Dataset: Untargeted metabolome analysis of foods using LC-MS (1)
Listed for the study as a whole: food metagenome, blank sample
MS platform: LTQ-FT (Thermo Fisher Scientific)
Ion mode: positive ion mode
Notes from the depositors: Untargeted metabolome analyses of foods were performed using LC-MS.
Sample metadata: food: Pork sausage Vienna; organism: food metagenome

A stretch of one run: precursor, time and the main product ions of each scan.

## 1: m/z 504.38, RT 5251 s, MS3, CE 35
154.9422 9
163.1694 2
164.8831 3
167.1487 2
245.2397 29
263.2259 100
279.0005 1
320.9305 1
333.2238 2
350.4151 3
362.7449 1
374.7344 1
406.5400 2
417.1368 31
444.3825 3
445.3438 4
446.8199 2
458.4833 2
476.3611 10
485.8812 1

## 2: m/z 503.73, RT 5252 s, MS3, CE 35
154.9335 5
165.1856 3
245.2377 31
263.1538 100
264.9805 3
280.2500 2
293.2529 2
318.5511 2
332.2478 2
337.1313 2
350.2582 17
361.2578 2
380.6703 2
417.1104 59
441.4048 3
443.1607 3
444.3758 30
445.4633 4
450.4826 5
458.6259 3
476.4623 5
486.4726 3

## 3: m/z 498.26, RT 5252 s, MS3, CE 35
233.1324 3
239.3408 3
252.7774 5
253.5191 3
277.1176 6
279.1142 5
305.1744 7
324.0341 3
345.1741 3
349.9469 5
353.1804 3
376.2092 11
383.4056 4
385.2068 7
399.2362 9
401.2835 4
404.3317 7
409.1414 6
427.1856 100
430.2594 12
470.2380 21
480.4527 15

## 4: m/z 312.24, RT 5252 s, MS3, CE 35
112.0635 5
161.0634 4
227.1287 100

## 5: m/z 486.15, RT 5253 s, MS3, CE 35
161.0709 4
164.0911 2
192.1096 15
226.9096 2
279.1164 4
286.1761 3
312.2156 2
335.9973 2
338.1566 3
345.1957 2
355.2261 3
357.1485 15
359.0961 4
364.3464 6
373.2853 19
383.2085 13
401.1798 100
403.1664 2
442.1357 5
444.2852 2
458.3505 28
468.3176 39

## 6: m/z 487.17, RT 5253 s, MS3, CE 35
192.1476 10
193.0991 5
202.0536 2
280.1154 4
328.3622 3
332.1682 3
338.2498 3
339.3674 8
345.3112 3
346.4508 3
353.0370 4
358.1791 12
359.1562 4
373.0786 12
374.1428 30
384.3040 16
401.1303 37
402.2421 100
458.2727 4
459.3738 17
468.6757 4
469.3209 31

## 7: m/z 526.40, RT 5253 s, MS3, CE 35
163.1446 4
166.1751 2
171.2352 18
180.9006 100
182.2811 4
185.0523 3
199.1311 13
203.3085 7
235.1022 7
236.0752 4
269.2245 10
289.3235 16
439.4631 18
450.0312 5
467.4634 22
468.6414 3
481.7681 3
514.8094 1

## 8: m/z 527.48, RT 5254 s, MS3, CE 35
171.9227 48
181.2995 66
197.2891 100
235.0556 57
468.0434 41
510.4576 10
517.5828 66

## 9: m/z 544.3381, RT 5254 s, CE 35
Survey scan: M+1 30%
184.1231 14
457.3762 2
526.3746 100
527.0853 1

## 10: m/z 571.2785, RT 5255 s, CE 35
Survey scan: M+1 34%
164.0789 1
192.0828 6
201.0237 1
279.0078 1
286.1609 9
312.1815 1
326.2624 1
338.2122 5
373.3348 2
383.1755 2
401.1588 9
442.3436 1
458.3535 8
468.3129 7
486.1531 100
553.1347 2

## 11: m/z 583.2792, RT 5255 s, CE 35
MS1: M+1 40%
201.1076 5
227.1681 6
253.2071 4
272.2176 37
286.2172 17
289.3467 4
293.3158 3
298.2847 17
312.2933 43
338.2115 7
385.2929 3
399.1941 3
401.8934 3
427.1700 15
461.4047 3
470.3464 15
480.4358 5
484.0873 5
498.2728 100
499.9637 2
512.3537 65
565.3713 7

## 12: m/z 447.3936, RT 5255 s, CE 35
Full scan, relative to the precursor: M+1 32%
168.8409 2
208.9719 2
224.2108 100
225.2525 64
266.0802 3
278.1935 5
312.2941 3
345.1516 2
370.3339 4
375.3719 2
376.3204 2
386.3948 5
390.4005 5
399.0997 2
402.8130 2
411.8070 2
417.2164 5
420.2534 6
430.2003 27
431.3520 2
434.2824 4
439.2319 4
